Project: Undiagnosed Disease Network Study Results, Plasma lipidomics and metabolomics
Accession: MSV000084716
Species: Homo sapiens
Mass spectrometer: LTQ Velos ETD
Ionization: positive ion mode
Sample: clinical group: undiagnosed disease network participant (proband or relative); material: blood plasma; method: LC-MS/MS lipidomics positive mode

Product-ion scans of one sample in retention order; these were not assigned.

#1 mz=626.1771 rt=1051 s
[355.0695 | 999; 221.0841 | 139; 237.0792 | 123; 281.0509 | 120; 299.0614 | 68; 400.9842 | 66; 285.0094 | 64; 415.0363 | 61; 149.0447 | 46; 239.0948 | 42; 266.9987 | 37; 163.0603 | 32; 371.0648 | 30]

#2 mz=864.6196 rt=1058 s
[806.4623 | 999; 804.4182 | 844; 779.5231 | 562; 502.3480 | 439; 584.2845 | 172; 805.6620 | 113; 679.5981 | 64; 807.0759 | 58; 599.6870 | 30]

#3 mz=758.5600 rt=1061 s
[184.0256 | 999; 184.9926 | 308; 186.1010 | 111]

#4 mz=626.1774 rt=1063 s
[355.0697 | 999; 237.0793 | 248; 221.0843 | 190; 281.0510 | 164; 400.9842 | 105; 299.0615 | 100; 285.0095 | 97; 415.0366 | 89; 163.0604 | 74; 149.0448 | 73; 371.0648 | 70; 266.9987 | 59; 239.0950 | 51]

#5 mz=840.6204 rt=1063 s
[781.4807 | 999; 782.6783 | 845; 657.4540 | 367; 655.6398 | 156; 808.7480 | 107; 780.4792 | 105; 504.3325 | 75; 560.2034 | 61; 502.3389 | 59; 466.2675 | 57; 699.5646 | 56; 763.6453 | 51; 832.2781 | 47; 717.9280 | 45; 814.5061 | 44; 375.2193 | 43; 653.3632 | 43; 806.7156 | 42; 777.5034 | 40; 728.8807 | 40; 453.2029 | 39; 822.7883 | 39; 764.9075 | 37; 804.7507 | 36; 792.5228 | 34; 823.6447 | 32; 327.0851 | 31]

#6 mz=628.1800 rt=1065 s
[357.0670 | 999; 355.0693 | 588; 356.0698 | 398; 237.0791 | 206; 221.0841 | 129; 239.0763 | 98; 417.0342 | 93; 281.0510 | 84; 491.0540 | 72; 283.0477 | 71; 163.0602 | 69; 238.0788 | 66; 402.9818 | 64; 223.0803 | 64; 373.0613 | 58; 299.0617 | 55; 301.0592 | 53; 222.0838 | 43; 431.0865 | 35; 300.0615 | 34; 149.0446 | 33; 282.0508 | 33; 579.1221 | 32]

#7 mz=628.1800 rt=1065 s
[357.0331 | 999; 579.0439 | 811; 237.0205 | 665; 354.9962 | 638; 610.9127 | 476; 356.0128 | 350; 239.0053 | 340; 595.0385 | 321; 238.0479 | 258; 578.3919 | 225; 341.2473 | 143; 342.2969 | 38]

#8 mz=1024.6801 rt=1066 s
[1006.6286 | 999; 520.5140 | 569; 862.5588 | 194; 844.5847 | 185; 538.4692 | 104; 939.6509 | 83; 264.3306 | 80; 828.4983 | 79; 502.4613 | 79; 682.6382 | 53; 966.5671 | 48; 863.4058 | 44; 965.9415 | 43; 964.4675 | 39; 519.7737 | 38; 805.6155 | 31; 769.8405 | 30]

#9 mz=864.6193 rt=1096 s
[806.5546 | 999; 846.5237 | 445; 522.5745 | 106; 521.5692 | 90; 520.5876 | 34]

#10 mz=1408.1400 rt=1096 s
[704.5258 | 999; 703.5480 | 919; 887.5293 | 732; 886.5734 | 468; 705.5073 | 215; 888.5125 | 191; 885.9147 | 54; 718.4904 | 38; 717.4972 | 36; 686.4589 | 32]

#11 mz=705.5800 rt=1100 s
[184.0729 | 999; 185.0766 | 269; 186.0773 | 105; 124.9996 | 47]

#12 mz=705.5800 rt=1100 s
[184.0296 | 999; 185.0116 | 313; 687.5561 | 138; 186.0238 | 121; 686.5407 | 46]

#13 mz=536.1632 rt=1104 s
[281.0511 | 999; 299.0616 | 620; 149.0448 | 491; 415.0368 | 457; 344.9764 | 179; 147.0656 | 170; 341.0176 | 158; 326.9658 | 156; 221.0844 | 141; 223.0637 | 106; 359.0286 | 99; 167.0554 | 56; 225.0428 | 39; 239.0950 | 37; 355.0697 | 34]

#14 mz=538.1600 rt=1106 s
[283.0479 | 999; 417.0340 | 889; 281.0508 | 803; 149.0446 | 735; 301.0586 | 620; 299.0610 | 513; 282.0512 | 398; 147.0653 | 250; 300.0615 | 242; 343.0148 | 214; 151.0413 | 186; 346.9732 | 177; 221.0839 | 169; 328.9622 | 152; 361.0255 | 148; 416.0372 | 143; 415.0357 | 114; 223.0651 | 113; 341.0164 | 101; 150.0435 | 85; 344.9755 | 82; 505.1062 | 81; 167.0552 | 79; 326.9639 | 65; 345.9760 | 62; 225.0592 | 59; 327.9662 | 54; 342.0175 | 50; 359.0284 | 48; 239.0954 | 45; 222.0849 | 42; 360.0287 | 38; 224.0636 | 36; 357.0669 | 35]

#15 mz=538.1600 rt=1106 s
[521.0781 | 999; 505.0630 | 375; 283.0485 | 112; 281.0239 | 87; 282.0666 | 43; 504.3624 | 41]

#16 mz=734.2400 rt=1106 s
[184.0730 | 999; 185.0766 | 165; 237.0791 | 165; 239.0754 | 138; 238.0794 | 82]

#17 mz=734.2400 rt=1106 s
[685.0846 | 999; 183.9897 | 275; 684.2849 | 102; 185.0112 | 53; 237.0737 | 49; 238.9880 | 49]

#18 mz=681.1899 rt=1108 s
[237.0791 | 999; 163.0603 | 282; 281.0509 | 128; 221.0841 | 96; 149.0447 | 94; 299.0611 | 79; 355.0699 | 69; 225.0424 | 59; 311.0976 | 56; 181.0711 | 46]

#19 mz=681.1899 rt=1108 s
[237.0152 | 999; 311.0631 | 159; 163.0657 | 122; 459.1177 | 117; 385.0450 | 94; 206.9900 | 80]

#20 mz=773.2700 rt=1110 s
[713.4213 | 999; 184.1020 | 770; 388.1581 | 718; 755.7306 | 488; 185.1217 | 367; 186.1307 | 349; 474.5167 | 309; 385.3152 | 272; 389.1848 | 249; 473.4027 | 226; 754.7643 | 173; 548.8805 | 168; 648.4626 | 168; 414.1544 | 154; 386.4266 | 144; 714.8088 | 129; 711.7382 | 108; 737.5924 | 72; 756.6984 | 69; 632.3654 | 57; 649.5800 | 57; 302.2877 | 53; 429.4201 | 51; 172.0164 | 46; 524.4731 | 43; 509.3317 | 42; 589.5891 | 37; 547.5541 | 34]

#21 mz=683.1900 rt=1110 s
[237.0791 | 999; 163.0602 | 326; 239.0757 | 299; 238.0796 | 271; 149.0447 | 95; 221.0845 | 60; 281.0505 | 58; 283.0484 | 54; 225.0424 | 49; 380.3852 | 44; 299.0630 | 43; 181.0707 | 42; 282.0488 | 42; 357.0655 | 37; 542.4908 | 34; 164.0603 | 33; 301.0582 | 32; 165.0570 | 32; 311.0992 | 30]

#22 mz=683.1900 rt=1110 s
[237.0176 | 999; 239.0209 | 388; 238.0477 | 352; 162.9868 | 140; 461.1266 | 103; 387.1370 | 89; 206.9723 | 82; 380.4015 | 82; 311.1415 | 78; 459.1360 | 69; 312.0872 | 52; 313.1330 | 48; 357.1459 | 47; 431.2104 | 42; 385.1386 | 41; 381.4185 | 39; 460.2032 | 36; 386.0456 | 35; 164.0345 | 35; 223.1809 | 32]

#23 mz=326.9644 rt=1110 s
[309.2480 | 999; 253.2790 | 637; 113.0791 | 581; 122.9305 | 491; 194.0908 | 355; 95.0338 | 345; 239.2049 | 248; 266.1323 | 210; 298.1939 | 199; 89.0972 | 191; 251.0737 | 190; 308.3159 | 180; 120.9595 | 140; 177.0449 | 124; 184.9134 | 114; 151.0980 | 94; 213.0242 | 82; 254.9537 | 81; 189.1263 | 68]

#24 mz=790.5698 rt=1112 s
[184.0229 | 999; 524.3802 | 127; 732.5312 | 125; 730.5412 | 43; 731.4811 | 32]

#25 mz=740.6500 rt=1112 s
[183.9813 | 999; 184.9694 | 211; 722.5548 | 128; 185.9799 | 72; 710.6894 | 53]

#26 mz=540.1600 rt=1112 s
[283.0480 | 999; 419.0315 | 810; 301.0584 | 616; 149.0446 | 599; 285.0456 | 461; 151.0414 | 411; 284.0484 | 349; 281.0513 | 286; 417.0330 | 283; 303.0558 | 271; 282.0513 | 268; 300.0616 | 208; 418.0347 | 203; 302.0586 | 203; 299.0613 | 190; 147.0654 | 165; 223.0784 | 144; 343.0142 | 142; 346.9734 | 141; 149.0619 | 140; 348.9710 | 135; 150.0436 | 128; 328.9632 | 119; 330.9612 | 119; 345.0113 | 117; 225.0610 | 95; 361.0250 | 73; 347.9728 | 71; 507.1033 | 65; 363.0259 | 64; 344.0161 | 61; 167.0554 | 55; 329.9606 | 55; 221.0850 | 52; 362.0289 | 43; 342.0192 | 42]

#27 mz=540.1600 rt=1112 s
[523.0833 | 999; 507.0675 | 396; 283.0464 | 106; 522.1257 | 66; 285.0450 | 49; 506.3027 | 45; 284.1247 | 34]

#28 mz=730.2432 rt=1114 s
[681.0428 | 999; 184.0080 | 137; 236.9708 | 132]

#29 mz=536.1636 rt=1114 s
[281.0506 | 999; 299.0610 | 616; 415.0361 | 535; 149.0446 | 470; 341.0171 | 164; 147.0654 | 157; 344.9757 | 150; 221.0840 | 131; 326.9652 | 126; 223.0633 | 105; 359.0277 | 99; 167.0552 | 52; 239.0944 | 39; 225.0426 | 33; 355.0692 | 30]

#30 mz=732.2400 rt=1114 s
[184.0730 | 999; 237.0791 | 752; 239.0755 | 219; 238.0795 | 200; 311.0974 | 37]

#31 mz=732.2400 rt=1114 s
[683.1002 | 999; 183.9957 | 217; 682.2511 | 101; 237.0037 | 83]

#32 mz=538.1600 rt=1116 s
[283.0478 | 999; 281.0507 | 968; 417.0341 | 927; 149.0446 | 824; 301.0588 | 648; 299.0610 | 574; 282.0510 | 382; 147.0653 | 278; 300.0615 | 234; 343.0151 | 223; 346.9738 | 205; 221.0841 | 190; 151.0412 | 189; 328.9636 | 165; 223.0652 | 164; 416.0358 | 142; 150.0434 | 123; 415.0330 | 107; 361.0272 | 104; 225.0569 | 77; 341.0172 | 72; 344.9752 | 64; 505.1035 | 60; 359.0267 | 59; 167.0548 | 57; 326.9643 | 54; 239.0949 | 53; 342.0153 | 51; 327.9647 | 49; 222.0838 | 44; 345.9770 | 44; 148.0654 | 40; 360.0323 | 37; 224.0627 | 35; 184.0707 | 32]

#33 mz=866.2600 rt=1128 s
[817.1135 | 999; 355.0297 | 706; 357.1635 | 526; 831.1932 | 519; 356.1469 | 320; 815.7978 | 255; 431.1530 | 232; 505.1642 | 213; 808.5076 | 210; 447.1642 | 209; 429.1220 | 142; 281.1486 | 137; 430.1590 | 134; 504.2415 | 130; 579.0808 | 128; 503.0695 | 118; 373.1595 | 104; 446.1442 | 101; 283.1747 | 99; 609.2258 | 91; 343.1542 | 83; 445.2787 | 78; 806.7946 | 78; 372.2918 | 77; 371.1792 | 74; 577.1550 | 74; 829.8492 | 72; 578.1101 | 63; 299.0926 | 61; 526.3739 | 61; 341.0312 | 56; 301.1308 | 53; 805.5521 | 47; 817.8824 | 45; 520.9576 | 44; 417.1951 | 43]

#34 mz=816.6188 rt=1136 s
[758.5198 | 999; 631.5931 | 502; 757.6112 | 134; 184.0797 | 79; 675.5101 | 63; 799.6188 | 42; 781.3646 | 39; 756.6438 | 36]

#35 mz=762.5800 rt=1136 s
[184.0731 | 999; 186.0775 | 456; 185.0767 | 439; 187.0809 | 97; 124.9996 | 49]

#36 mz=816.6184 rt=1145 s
[758.5366 | 999; 631.5111 | 317; 675.5235 | 175; 757.5439 | 152; 184.0527 | 110; 781.4938 | 44; 799.5906 | 36]

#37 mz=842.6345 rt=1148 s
[184.0731 | 999; 659.4990 | 410; 146.9821 | 125; 637.5175 | 93; 783.4926 | 74; 729.9152 | 47; 161.0579 | 46; 99.0418 | 46; 805.1278 | 46; 385.3479 | 45; 824.9018 | 44; 662.2907 | 42; 272.8911 | 40; 237.9821 | 40; 446.8129 | 38; 317.8038 | 37; 217.1171 | 37]

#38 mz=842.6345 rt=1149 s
[784.5422 | 999; 783.4952 | 695; 659.5776 | 106; 184.0044 | 60; 657.6450 | 35]

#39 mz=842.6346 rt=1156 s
[659.4996 | 999; 184.0730 | 450; 146.9816 | 376; 637.5206 | 202; 783.4890 | 189; 513.2319 | 47]

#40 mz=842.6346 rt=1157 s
[783.4326 | 999; 784.5162 | 314; 659.5319 | 143; 782.4232 | 30]
